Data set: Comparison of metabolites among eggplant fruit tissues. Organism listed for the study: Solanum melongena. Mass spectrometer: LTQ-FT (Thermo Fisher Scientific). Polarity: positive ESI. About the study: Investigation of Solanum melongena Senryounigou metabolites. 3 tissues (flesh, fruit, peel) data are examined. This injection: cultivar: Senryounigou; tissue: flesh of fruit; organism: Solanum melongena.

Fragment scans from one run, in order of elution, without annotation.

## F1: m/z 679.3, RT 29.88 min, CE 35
273.2 21.90; 436.3 17.87; 437.4 57.08; 455.2 32.23; 468.4 22.31; 469.3 36.84; 486.4 53.52; 487.3 100.00; 646.5 24.37; 647.4 70.56

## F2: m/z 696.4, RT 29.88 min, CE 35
355.2 17.25; 455.4 74.56; 486.4 17.74; 487.2 100.00; 628.6 20.12; 629.2 21.90; 646.7 34.11; 647.4 75.88; 678.2 20.63; 679.0 38.11

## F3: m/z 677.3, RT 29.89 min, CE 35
417.3 14.22; 435.3 53.56; 449.4 11.08; 453.3 35.84; 467.3 90.33; 485.2 100.00; 627.0 32.45; 641.3 23.58; 645.3 23.24; 659.3 17.83

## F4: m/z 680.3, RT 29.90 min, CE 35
271.3 9.95; 273.3 13.51; 437.3 54.15; 455.3 27.03; 469.2 35.08; 487.1 100.00; 488.1 29.49; 647.3 70.51; 648.4 19.63; 661.1 13.06

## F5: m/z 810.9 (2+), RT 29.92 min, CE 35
666.1 14.75; 680.1 58.20; 681.0 10.02; 722.7 14.90; 736.6 100.00; 737.5 11.32; 788.1 13.99; 1164.6 18.23; 1165.6 11.18; 1221.6 10.08

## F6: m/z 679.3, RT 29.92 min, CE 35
273.1 19.87; 437.3 48.90; 455.3 39.11; 468.4 16.83; 469.3 42.16; 486.2 28.03; 487.3 84.08; 629.3 15.32; 646.7 17.38; 647.4 100.00

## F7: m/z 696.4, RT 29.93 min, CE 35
355.2 19.19; 413.5 11.17; 455.1 45.80; 486.2 20.68; 487.2 64.31; 629.0 38.48; 647.2 100.00; 661.2 12.83; 677.8 22.19; 679.0 31.81

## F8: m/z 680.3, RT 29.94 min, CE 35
273.2 14.77; 437.2 33.28; 438.4 13.07; 455.3 34.33; 469.3 31.74; 470.4 15.60; 487.1 100.00; 488.2 16.98; 647.3 71.04; 648.3 15.48

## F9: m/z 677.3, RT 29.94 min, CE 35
407.4 11.10; 435.2 40.06; 449.3 16.86; 453.1 27.59; 467.3 75.98; 485.2 100.00; 627.1 16.86; 641.5 24.80; 645.1 19.21; 659.2 26.83

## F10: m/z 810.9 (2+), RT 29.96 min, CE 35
666.1 35.42; 679.9 60.50; 680.6 71.58; 722.7 27.17; 736.4 99.66; 737.1 100.00; 788.1 33.79; 793.2 19.64; 1164.6 34.69; 1165.6 17.08

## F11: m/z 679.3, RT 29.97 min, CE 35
273.4 29.08; 437.2 49.19; 455.3 53.66; 468.3 29.76; 469.4 50.00; 485.5 21.13; 486.6 64.26; 487.3 100.00; 643.2 18.19; 647.3 98.39

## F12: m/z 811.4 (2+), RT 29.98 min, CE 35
666.1 18.79; 679.8 35.82; 680.6 35.91; 722.4 10.46; 736.6 100.00; 737.6 22.12; 788.2 15.08; 1164.5 20.57; 1165.7 11.29; 1221.6 10.75

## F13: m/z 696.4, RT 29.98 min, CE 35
355.2 14.59; 413.4 9.90; 455.3 57.71; 469.3 12.82; 486.4 17.86; 487.2 59.67; 629.3 45.58; 647.2 100.00; 678.0 23.85; 679.0 39.72

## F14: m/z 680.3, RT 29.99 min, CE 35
273.3 23.08; 437.3 25.68; 455.3 33.94; 469.2 27.81; 487.1 100.00; 488.2 20.62; 629.3 18.15; 647.3 87.16; 648.4 18.76; 661.2 13.11

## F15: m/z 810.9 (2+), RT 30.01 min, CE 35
666.1 26.90; 679.9 36.45; 680.5 52.15; 722.7 32.06; 736.4 100.00; 737.2 71.63; 788.2 22.67; 1065.6 14.23; 1164.6 28.74; 1221.6 18.24

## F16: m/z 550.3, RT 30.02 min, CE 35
184.1 100.00; 324.3 2.68; 434.3 6.51; 496.4 2.29; 498.1 2.29; 514.3 16.80; 516.4 18.42; 532.3 51.46; 533.3 2.76

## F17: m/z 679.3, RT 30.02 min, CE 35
273.2 21.85; 437.3 64.31; 455.3 55.57; 468.3 17.24; 469.2 31.81; 486.0 16.89; 486.6 29.76; 487.3 84.18; 629.1 34.86; 647.3 100.00

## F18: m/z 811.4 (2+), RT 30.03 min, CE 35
666.6 14.55; 680.1 76.07; 681.0 16.61; 722.6 21.72; 736.5 100.00; 737.1 71.39; 788.6 16.02; 1164.6 27.03; 1165.6 16.04; 1221.7 12.41

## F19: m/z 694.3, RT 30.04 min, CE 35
355.2 21.31; 437.3 26.51; 455.3 57.91; 487.2 100.00; 628.4 23.90; 629.2 46.56; 646.7 32.96; 647.4 95.02; 677.8 25.20; 678.8 68.99

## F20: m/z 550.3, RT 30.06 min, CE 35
184.1 100.00; 185.1 2.32; 324.3 2.53; 434.2 6.22; 496.4 2.95; 498.4 2.10; 514.4 17.26; 516.3 24.89; 532.3 45.90; 533.2 2.77

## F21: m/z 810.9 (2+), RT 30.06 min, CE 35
666.2 16.33; 680.1 58.25; 681.1 10.01; 722.6 13.77; 736.7 100.00; 737.6 14.59; 788.1 13.85; 793.2 8.33; 1164.5 20.56; 1165.5 9.26

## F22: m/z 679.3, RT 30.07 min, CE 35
271.2 19.02; 273.3 24.32; 283.2 21.72; 437.4 75.78; 455.2 76.95; 469.3 53.47; 486.6 39.18; 487.3 74.56; 629.3 24.94; 647.3 100.00

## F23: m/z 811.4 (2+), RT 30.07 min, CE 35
666.2 18.44; 680.3 71.83; 722.7 13.50; 736.7 100.00; 737.7 17.88; 787.9 12.43; 1065.6 10.24; 1164.6 19.42; 1165.6 12.93; 1221.6 11.58

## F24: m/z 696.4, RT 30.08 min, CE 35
337.3 16.54; 355.2 13.78; 455.2 61.62; 468.3 16.96; 469.4 17.91; 487.0 92.14; 629.0 99.61; 647.2 100.00; 678.2 17.86; 679.0 77.00

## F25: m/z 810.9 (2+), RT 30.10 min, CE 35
666.1 16.46; 680.1 50.29; 681.1 11.29; 722.3 10.71; 736.7 100.00; 737.6 21.02; 788.1 15.55; 1164.6 19.07; 1165.6 11.04; 1221.6 9.61

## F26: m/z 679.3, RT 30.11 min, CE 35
271.2 22.61; 273.2 28.42; 283.2 21.59; 437.4 89.31; 455.3 50.10; 469.2 63.38; 486.6 24.32; 487.3 80.81; 629.0 43.38; 647.4 100.00

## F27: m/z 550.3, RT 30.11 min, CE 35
184.1 100.00; 185.3 2.61; 324.3 7.27; 389.7 2.68; 434.3 5.16; 464.4 2.56; 514.4 12.29; 516.2 27.78; 532.3 58.06; 533.2 2.73

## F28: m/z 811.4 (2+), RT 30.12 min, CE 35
665.8 9.45; 680.1 59.67; 722.7 12.04; 728.0 9.38; 736.7 100.00; 737.6 20.53; 787.9 9.29; 788.5 11.46; 1164.6 18.85; 1165.6 9.50

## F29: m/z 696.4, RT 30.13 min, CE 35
283.3 10.91; 355.2 13.66; 437.5 11.69; 455.2 39.28; 469.3 11.81; 487.1 58.50; 629.0 77.73; 647.2 69.82; 661.3 22.84; 678.8 100.00

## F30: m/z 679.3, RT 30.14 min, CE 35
271.1 21.95; 273.3 37.99; 283.3 51.42; 437.4 88.92; 455.2 55.22; 469.3 55.86; 487.1 100.00; 629.1 66.94; 647.4 85.94; 661.2 21.74

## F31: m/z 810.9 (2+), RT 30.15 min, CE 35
666.1 29.64; 680.1 100.00; 681.1 20.91; 722.6 29.25; 736.4 97.12; 737.2 82.91; 788.2 27.03; 1065.6 14.55; 1164.6 33.86; 1165.6 19.69

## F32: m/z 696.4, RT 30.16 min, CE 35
355.2 16.80; 455.4 26.71; 469.4 24.72; 486.5 20.29; 487.1 68.99; 628.7 22.52; 629.3 89.31; 647.2 64.11; 678.3 22.60; 679.1 100.00

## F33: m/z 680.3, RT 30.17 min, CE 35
273.3 28.69; 283.2 45.61; 437.3 78.08; 438.2 24.54; 455.2 57.28; 469.3 47.19; 487.2 100.00; 629.1 59.81; 647.3 89.31; 648.3 30.40

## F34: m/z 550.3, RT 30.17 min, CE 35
184.1 100.00; 185.3 6.12; 324.3 29.39; 434.3 6.79; 496.4 8.00; 514.4 20.73; 516.2 35.64; 517.6 7.37; 532.3 45.36; 533.2 6.17

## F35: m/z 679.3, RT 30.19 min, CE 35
271.2 26.51; 273.3 38.04; 283.2 44.80; 437.3 93.80; 455.2 56.79; 469.4 57.42; 487.2 82.28; 611.2 22.71; 629.3 52.73; 647.4 100.00

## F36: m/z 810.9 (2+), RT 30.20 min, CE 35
666.1 18.92; 680.0 69.09; 681.1 10.57; 723.0 10.34; 728.0 11.53; 736.6 100.00; 737.6 16.81; 788.2 17.64; 1164.7 16.96; 1165.7 12.82

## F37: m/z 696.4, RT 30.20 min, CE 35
283.2 9.66; 455.3 24.66; 469.2 20.01; 486.6 12.70; 487.2 60.30; 629.0 77.25; 646.7 13.56; 647.4 50.24; 661.0 21.73; 679.0 100.00

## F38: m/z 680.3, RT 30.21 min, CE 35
273.3 33.25; 283.2 39.04; 437.2 91.21; 455.3 37.23; 469.3 57.71; 487.1 100.00; 611.4 24.50; 629.2 53.56; 647.3 93.07; 648.3 32.81

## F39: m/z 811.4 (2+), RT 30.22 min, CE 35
666.2 16.54; 680.1 50.15; 680.9 9.92; 722.6 15.45; 736.7 100.00; 737.6 12.87; 788.1 12.65; 793.3 7.75; 1164.6 16.92; 1165.6 11.08

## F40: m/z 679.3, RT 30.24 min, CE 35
271.3 18.25; 273.3 46.09; 283.2 31.40; 419.3 18.04; 437.3 85.64; 455.2 41.67; 469.4 50.24; 487.3 79.74; 629.2 47.66; 647.3 100.00

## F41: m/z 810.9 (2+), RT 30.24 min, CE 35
666.1 26.90; 679.9 60.50; 680.6 64.75; 722.7 29.69; 736.4 87.70; 737.1 100.00; 788.1 33.76; 1164.7 26.73; 1165.6 17.04; 1221.6 13.44

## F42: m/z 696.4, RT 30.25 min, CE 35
283.2 11.85; 355.1 12.18; 437.4 17.14; 455.3 32.15; 469.2 22.34; 487.1 58.64; 629.0 100.00; 647.3 89.50; 661.4 15.00; 678.9 92.58

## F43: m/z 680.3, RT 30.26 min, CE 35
273.3 32.84; 283.3 40.19; 437.3 64.94; 455.3 50.78; 469.2 50.24; 487.1 100.00; 488.2 24.45; 629.1 43.75; 647.2 93.95; 648.2 24.10

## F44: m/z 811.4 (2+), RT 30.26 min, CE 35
666.1 14.65; 680.1 56.45; 681.1 12.82; 722.6 16.11; 736.7 100.00; 737.7 23.62; 788.2 20.46; 1164.6 18.62; 1165.6 12.67; 1221.6 10.83

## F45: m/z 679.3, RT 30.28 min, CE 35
271.3 27.91; 273.3 33.64; 283.3 41.26; 419.3 15.97; 437.4 100.00; 455.3 42.24; 469.3 64.26; 487.2 81.93; 629.2 44.53; 647.3 92.77

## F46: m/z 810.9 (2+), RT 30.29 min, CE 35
666.2 30.57; 679.9 65.04; 680.6 57.86; 722.7 27.49; 736.4 100.00; 737.1 99.07; 788.1 27.56; 1065.6 15.53; 1164.6 31.30; 1165.6 20.69

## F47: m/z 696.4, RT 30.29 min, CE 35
437.2 15.17; 455.4 23.08; 457.3 12.28; 469.4 14.94; 487.2 66.89; 629.1 94.58; 647.4 56.59; 661.1 16.59; 677.6 6.79; 679.0 100.00

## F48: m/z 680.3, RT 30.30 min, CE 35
271.2 22.01; 273.3 28.10; 283.3 37.40; 437.3 63.38; 455.2 38.26; 469.3 55.18; 487.2 100.00; 629.2 63.92; 647.3 86.43; 661.4 19.08

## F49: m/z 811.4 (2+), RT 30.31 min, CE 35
665.9 13.02; 680.2 60.25; 681.1 11.61; 722.7 17.88; 736.6 100.00; 737.6 22.60; 788.1 13.31; 1065.5 9.00; 1164.6 18.04; 1165.6 12.28

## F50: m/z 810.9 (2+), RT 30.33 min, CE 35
665.9 13.73; 666.5 11.36; 680.1 65.14; 681.1 11.43; 722.6 19.35; 736.6 100.00; 737.6 16.85; 787.9 9.35; 1164.6 18.70; 1221.6 9.62

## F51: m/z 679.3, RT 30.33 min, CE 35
271.2 22.24; 273.3 30.98; 283.3 43.68; 409.4 27.64; 437.4 88.28; 455.4 27.91; 469.1 60.99; 487.0 100.00; 629.0 40.19; 647.4 74.95

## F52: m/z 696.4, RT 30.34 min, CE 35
283.2 19.29; 455.2 28.88; 469.4 23.29; 486.1 15.50; 487.1 90.82; 629.1 100.00; 647.1 73.49; 661.2 18.75; 678.4 21.34; 679.1 92.58

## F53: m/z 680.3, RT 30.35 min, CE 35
273.3 29.25; 283.1 38.72; 437.2 84.72; 455.3 51.32; 469.3 77.29; 487.2 100.00; 611.3 26.76; 629.1 71.73; 647.2 77.83; 648.4 27.49

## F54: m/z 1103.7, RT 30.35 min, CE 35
485.4 15.77; 486.4 8.56; 647.4 24.57; 665.4 100.00; 666.4 39.48; 892.4 10.42; 1043.5 36.91; 1044.5 18.25; 1083.6 20.14; 1084.6 14.14

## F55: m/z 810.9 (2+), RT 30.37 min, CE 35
666.2 30.74; 680.1 80.91; 681.0 13.27; 722.7 20.51; 736.5 100.00; 737.1 70.21; 788.1 26.20; 1164.6 25.85; 1165.6 19.49; 1221.6 16.15

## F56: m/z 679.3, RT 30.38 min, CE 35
273.3 34.03; 283.3 55.57; 409.1 26.22; 437.4 83.59; 455.2 35.11; 469.3 64.06; 486.2 32.03; 487.2 81.88; 629.1 54.20; 647.4 100.00

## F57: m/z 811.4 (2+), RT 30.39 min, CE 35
666.1 29.76; 679.9 53.76; 680.6 55.96; 722.6 24.69; 736.4 84.47; 737.3 100.00; 787.9 19.41; 793.2 15.92; 1164.6 30.32; 1165.6 17.13

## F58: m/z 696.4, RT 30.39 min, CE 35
437.4 13.31; 455.3 26.12; 485.8 14.70; 487.1 83.64; 628.6 19.25; 629.3 75.39; 647.3 62.79; 661.4 16.98; 678.2 31.20; 679.0 100.00

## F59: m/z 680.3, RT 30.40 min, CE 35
271.2 22.79; 273.3 24.48; 283.2 37.87; 437.4 69.48; 455.2 54.79; 469.3 45.46; 487.1 100.00; 629.1 47.75; 647.2 76.95; 661.2 22.42

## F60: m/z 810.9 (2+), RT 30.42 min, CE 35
666.2 27.54; 680.1 100.00; 681.0 20.58; 722.7 27.81; 736.4 96.00; 737.1 95.51; 788.7 20.39; 793.2 16.96; 1164.6 32.01; 1165.6 15.38

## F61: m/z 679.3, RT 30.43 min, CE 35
273.3 40.11; 283.3 27.54; 409.4 30.03; 437.4 77.64; 455.4 47.68; 469.3 59.67; 486.2 37.82; 487.2 88.13; 643.2 40.41; 647.3 100.00

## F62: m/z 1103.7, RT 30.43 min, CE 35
485.4 15.42; 607.4 14.31; 647.4 23.18; 665.4 100.00; 666.3 36.82; 892.4 15.26; 1043.4 26.76; 1044.5 20.78; 1083.7 21.83; 1084.7 16.56

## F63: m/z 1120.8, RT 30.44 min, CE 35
648.0 13.49; 665.4 36.99; 666.5 54.88; 892.0 7.25; 893.3 15.82; 957.3 16.87; 1044.6 47.14; 1084.6 37.21; 1101.6 34.96; 1102.5 100.00

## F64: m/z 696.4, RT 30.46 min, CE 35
337.3 18.38; 455.4 27.56; 468.4 26.49; 469.3 29.93; 486.9 46.80; 629.1 81.88; 647.3 76.27; 661.2 15.15; 677.8 39.38; 678.9 100.00

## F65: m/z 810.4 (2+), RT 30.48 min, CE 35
666.1 18.55; 680.1 54.35; 681.0 11.19; 722.4 10.49; 723.1 10.85; 736.6 100.00; 737.6 17.11; 788.8 9.31; 1164.5 17.81; 1221.7 9.23

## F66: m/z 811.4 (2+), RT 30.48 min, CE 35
666.1 14.73; 680.1 54.00; 722.6 14.28; 736.6 100.00; 737.6 16.93; 787.9 11.00; 788.7 9.18; 1164.6 17.64; 1165.5 11.08; 1221.6 8.47

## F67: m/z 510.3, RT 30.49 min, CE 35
269.2 34.13; 333.3 14.26; 351.3 26.98; 369.6 8.33; 392.3 100.00; 474.3 18.41; 475.9 21.52; 476.5 17.26; 492.3 26.42; 493.3 9.11

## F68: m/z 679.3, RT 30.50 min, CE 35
283.3 22.06; 437.3 84.81; 455.4 36.52; 468.1 19.07; 469.1 50.44; 486.2 24.98; 487.2 72.41; 629.1 45.00; 647.3 100.00; 660.7 29.03

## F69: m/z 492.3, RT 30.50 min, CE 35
224.2 2.29; 269.4 4.31; 277.3 6.27; 351.3 100.00; 352.4 19.98; 392.2 7.40; 431.3 2.27; 474.2 22.51; 475.2 2.58

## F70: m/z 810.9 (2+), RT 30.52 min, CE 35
666.1 20.13; 680.1 58.20; 681.1 12.29; 722.7 16.41; 736.6 100.00; 737.5 17.24; 788.1 7.97; 1164.6 17.22; 1165.6 12.35; 1221.6 8.67

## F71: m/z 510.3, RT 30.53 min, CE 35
224.0 12.46; 269.2 47.90; 338.1 16.44; 351.4 91.11; 374.4 27.93; 392.2 100.00; 474.2 79.79; 476.4 42.65; 491.6 14.73; 492.4 60.45

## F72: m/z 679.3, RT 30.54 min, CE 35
283.3 34.38; 437.4 100.00; 455.4 43.92; 468.6 38.09; 469.3 36.96; 486.4 62.35; 487.2 97.80; 629.2 31.45; 646.8 31.91; 647.5 46.24

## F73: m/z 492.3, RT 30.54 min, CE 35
179.3 3.41; 269.3 6.34; 277.3 4.01; 299.2 3.46; 351.3 100.00; 352.4 23.23; 392.2 6.84; 431.3 2.65; 474.3 27.95; 475.4 5.19

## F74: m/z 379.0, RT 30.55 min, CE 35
310.0 100.00; 311.1 15.37; 312.0 25.73

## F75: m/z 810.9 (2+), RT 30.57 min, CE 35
666.1 18.95; 679.9 35.86; 680.5 31.93; 722.4 10.47; 723.2 11.11; 736.6 100.00; 737.6 18.63; 788.1 22.13; 1164.6 17.29; 1165.6 12.85

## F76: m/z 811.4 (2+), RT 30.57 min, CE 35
666.2 12.52; 679.8 28.78; 680.5 30.47; 722.6 14.58; 736.6 100.00; 737.6 19.14; 788.2 16.70; 1164.6 17.22; 1165.6 10.42; 1221.6 8.22

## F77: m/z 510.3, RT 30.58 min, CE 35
269.1 36.57; 299.4 27.81; 337.3 33.81; 338.4 14.42; 351.2 100.00; 374.3 24.29; 392.3 95.85; 474.1 25.00; 476.2 32.15; 492.1 69.92

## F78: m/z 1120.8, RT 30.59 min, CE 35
609.4 10.55; 665.3 34.13; 666.4 50.93; 667.6 11.22; 893.5 13.24; 1044.6 44.53; 1084.4 12.90; 1088.5 13.34; 1101.7 32.10; 1102.7 100.00

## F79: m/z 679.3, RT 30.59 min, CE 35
271.2 17.37; 283.2 25.15; 437.3 67.82; 451.2 21.26; 455.3 36.01; 469.3 43.90; 487.1 100.00; 629.2 28.32; 647.3 43.21; 661.4 14.38

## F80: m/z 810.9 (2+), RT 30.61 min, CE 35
666.5 9.50; 679.8 34.99; 680.6 30.86; 736.6 100.00; 737.5 17.55; 788.2 19.09; 1065.6 10.25; 1164.6 17.61; 1165.6 11.74; 1221.7 10.12

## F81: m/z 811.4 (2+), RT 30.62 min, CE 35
666.1 16.42; 680.1 60.16; 681.1 16.86; 722.7 16.42; 736.6 100.00; 737.5 20.39; 788.2 21.24; 1164.6 23.84; 1165.6 12.88; 1221.6 10.74

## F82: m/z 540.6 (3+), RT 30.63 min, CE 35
491.4 18.15; 498.1 8.91; 509.5 5.05; 510.2 7.56; 525.7 6.81; 680.1 5.93; 681.1 3.72; 736.4 90.67; 737.1 100.00; 738.1 6.84

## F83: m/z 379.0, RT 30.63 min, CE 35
310.0 100.00; 311.0 14.26; 312.0 31.13

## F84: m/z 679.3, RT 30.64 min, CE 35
283.2 11.71; 437.3 44.12; 451.4 18.63; 455.2 22.12; 469.3 55.18; 486.3 21.92; 487.3 100.00; 629.1 16.87; 643.3 12.42; 647.3 39.04

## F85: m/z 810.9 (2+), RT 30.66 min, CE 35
666.1 26.00; 679.8 58.15; 680.6 46.83; 722.7 29.08; 736.4 90.62; 737.1 100.00; 788.2 25.88; 1065.5 14.42; 1164.6 27.73; 1165.6 20.97

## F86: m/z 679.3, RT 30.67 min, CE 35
437.3 71.53; 455.0 51.12; 468.5 25.71; 469.2 56.10; 486.5 29.47; 487.3 100.00; 629.4 25.56; 643.1 21.79; 647.2 65.97; 661.2 17.91

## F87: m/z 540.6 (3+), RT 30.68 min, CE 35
491.4 10.58; 492.1 2.40; 497.9 8.31; 509.9 10.72; 525.7 6.63; 626.1 2.10; 680.0 5.20; 681.1 2.79; 736.6 100.00; 737.5 14.05

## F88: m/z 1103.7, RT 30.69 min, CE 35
485.4 15.87; 607.4 14.29; 647.4 23.11; 665.3 100.00; 666.4 30.98; 892.4 16.85; 1043.5 38.28; 1044.6 18.77; 1083.6 22.90; 1084.6 13.09

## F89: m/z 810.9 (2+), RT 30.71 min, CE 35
666.1 25.68; 679.8 55.76; 680.6 46.09; 722.7 24.21; 736.4 87.40; 737.1 100.00; 788.1 28.03; 1164.6 26.12; 1165.7 18.90; 1221.7 15.69

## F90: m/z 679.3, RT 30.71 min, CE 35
419.5 10.83; 437.4 60.79; 451.2 24.90; 455.2 28.54; 468.7 22.34; 469.4 40.38; 486.4 13.20; 487.2 100.00; 629.2 20.73; 647.2 32.40

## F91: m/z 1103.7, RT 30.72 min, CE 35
485.3 17.09; 486.3 14.97; 647.4 26.20; 665.3 100.00; 666.3 36.84; 892.3 15.55; 1043.5 40.50; 1044.4 28.10; 1083.7 24.49; 1084.7 16.52

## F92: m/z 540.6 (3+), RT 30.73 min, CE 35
456.3 2.08; 491.5 10.99; 498.0 5.42; 509.8 7.73; 524.6 2.27; 525.6 5.56; 680.1 7.55; 736.7 100.00; 737.5 17.25

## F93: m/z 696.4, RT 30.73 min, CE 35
337.3 17.54; 355.4 28.96; 437.4 15.44; 455.1 38.62; 469.3 10.06; 487.1 81.01; 629.0 89.01; 647.4 45.80; 660.4 13.02; 678.7 100.00

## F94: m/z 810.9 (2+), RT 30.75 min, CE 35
665.9 13.44; 666.6 14.23; 680.1 67.19; 681.1 17.29; 722.6 24.67; 736.6 100.00; 737.6 22.80; 788.2 20.87; 1164.6 20.06; 1165.6 13.43

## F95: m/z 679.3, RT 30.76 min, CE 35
273.3 10.92; 283.3 12.99; 437.2 59.47; 451.3 19.31; 455.1 25.07; 468.6 11.18; 469.3 43.36; 487.2 100.00; 567.7 10.19; 647.3 54.39

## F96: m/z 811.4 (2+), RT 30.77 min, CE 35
666.1 17.93; 679.9 55.96; 680.6 46.44; 722.5 18.48; 736.4 100.00; 737.1 77.29; 788.2 34.79; 1065.5 16.36; 1164.5 27.39; 1165.6 21.62

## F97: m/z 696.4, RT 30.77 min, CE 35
337.3 12.38; 355.2 37.62; 455.2 19.42; 469.1 20.87; 487.1 100.00; 629.1 59.62; 647.2 57.23; 661.2 13.87; 678.0 23.07; 679.0 64.65

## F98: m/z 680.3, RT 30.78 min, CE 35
437.3 35.18; 438.4 18.36; 451.4 14.55; 455.3 24.11; 469.3 55.71; 470.3 14.61; 487.2 100.00; 488.2 26.46; 647.4 43.82; 648.4 14.15

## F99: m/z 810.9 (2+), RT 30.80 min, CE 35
666.5 23.72; 679.9 60.84; 680.6 66.41; 736.3 100.00; 736.9 66.11; 737.6 32.69; 788.1 25.83; 793.3 19.68; 1164.6 36.04; 1165.5 18.76

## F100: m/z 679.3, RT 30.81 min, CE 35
409.2 9.86; 419.4 11.55; 437.3 45.41; 451.3 12.62; 454.1 6.78; 455.2 23.24; 469.4 40.01; 487.1 100.00; 647.4 41.72; 661.1 7.59

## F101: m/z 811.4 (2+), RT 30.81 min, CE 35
666.1 26.86; 679.8 58.11; 680.6 69.87; 736.4 100.00; 737.1 99.95; 788.0 23.38; 788.6 18.32; 1065.5 18.36; 1164.6 33.52; 1165.6 19.27

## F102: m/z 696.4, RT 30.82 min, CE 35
355.2 38.45; 437.2 40.04; 455.3 33.28; 469.3 41.75; 487.1 99.66; 629.2 100.00; 646.8 29.22; 647.4 52.93; 678.4 77.20; 679.1 55.03

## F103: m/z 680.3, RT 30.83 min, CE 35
437.2 36.55; 438.3 10.27; 455.3 20.37; 469.1 45.75; 470.1 13.02; 487.1 100.00; 488.1 16.78; 647.3 46.14; 648.5 13.12; 660.9 10.48

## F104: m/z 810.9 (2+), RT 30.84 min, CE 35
666.2 16.35; 680.1 65.72; 681.0 12.45; 722.4 8.72; 736.6 100.00; 737.6 23.03; 788.1 12.78; 793.1 8.74; 1164.6 18.21; 1165.6 11.32

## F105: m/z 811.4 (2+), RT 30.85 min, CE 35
666.1 14.16; 679.9 35.21; 680.6 31.18; 722.6 14.82; 736.6 100.00; 737.6 20.42; 793.6 8.20; 1065.5 8.90; 1164.6 17.79; 1165.6 10.89

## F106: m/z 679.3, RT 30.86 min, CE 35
437.3 63.82; 451.3 15.52; 455.3 26.95; 469.2 68.21; 487.0 100.00; 629.1 9.68; 643.5 8.11; 646.7 7.70; 647.4 46.75; 661.3 9.64

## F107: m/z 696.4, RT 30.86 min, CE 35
355.2 21.88; 455.1 31.32; 469.2 27.15; 486.5 24.95; 487.2 100.00; 629.3 79.20; 646.7 15.41; 647.4 64.79; 661.2 27.12; 678.9 67.97

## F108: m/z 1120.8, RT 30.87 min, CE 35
665.4 29.91; 666.5 47.29; 893.7 15.37; 1044.4 32.42; 1045.4 7.78; 1083.9 8.54; 1084.6 22.74; 1101.4 13.92; 1102.4 100.00; 1103.5 12.74

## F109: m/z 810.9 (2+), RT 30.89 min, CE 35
666.1 28.66; 679.8 63.87; 680.6 56.05; 722.6 26.27; 736.4 98.83; 737.1 100.00; 788.6 14.33; 1065.6 13.61; 1164.6 25.05; 1165.6 22.31

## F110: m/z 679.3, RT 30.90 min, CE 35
283.3 11.43; 437.3 48.07; 451.3 17.96; 455.3 14.75; 468.7 12.07; 469.4 62.55; 486.6 11.41; 487.3 100.00; 629.0 11.02; 647.3 58.84

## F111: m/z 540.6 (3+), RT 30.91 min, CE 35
482.2 4.89; 491.4 24.38; 497.8 7.51; 509.6 14.17; 510.2 10.35; 525.7 10.42; 680.5 7.44; 736.3 97.22; 737.1 100.00; 738.1 6.89

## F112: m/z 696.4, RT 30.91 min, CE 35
355.2 11.29; 437.4 8.07; 455.1 16.61; 487.1 100.00; 628.7 20.04; 629.3 21.25; 647.2 28.74; 661.2 11.56; 677.9 12.31; 679.0 61.28

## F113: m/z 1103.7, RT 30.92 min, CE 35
485.4 14.87; 607.4 14.32; 647.3 18.12; 665.3 100.00; 666.4 35.03; 892.4 16.27; 1043.5 37.13; 1044.5 18.05; 1083.5 15.16; 1084.7 16.66

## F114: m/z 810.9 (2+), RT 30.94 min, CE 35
665.9 11.00; 666.7 11.43; 679.8 37.35; 680.5 38.40; 723.1 10.75; 736.6 100.00; 737.5 26.05; 788.1 15.09; 1164.6 21.25; 1165.6 13.00

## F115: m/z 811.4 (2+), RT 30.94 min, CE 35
666.1 27.34; 680.1 85.69; 681.0 22.24; 722.6 28.37; 736.4 98.14; 737.1 100.00; 788.5 13.11; 1164.6 31.54; 1165.6 17.00; 1221.6 14.12

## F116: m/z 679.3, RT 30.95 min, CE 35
283.3 15.42; 419.3 11.54; 437.3 47.27; 451.2 11.32; 455.2 12.92; 468.4 10.30; 469.3 48.83; 487.1 100.00; 629.2 9.95; 647.2 39.75

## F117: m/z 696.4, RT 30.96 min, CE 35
437.4 19.07; 455.3 24.68; 468.9 11.09; 487.0 100.00; 629.1 51.81; 647.2 51.90; 660.9 11.88; 661.5 10.12; 678.3 20.50; 679.1 60.64

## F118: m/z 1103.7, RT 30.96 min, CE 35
485.4 11.02; 647.3 22.45; 648.4 9.29; 665.3 100.00; 666.4 27.32; 892.4 10.39; 1043.4 31.84; 1044.4 15.47; 1083.6 23.10; 1084.7 10.52
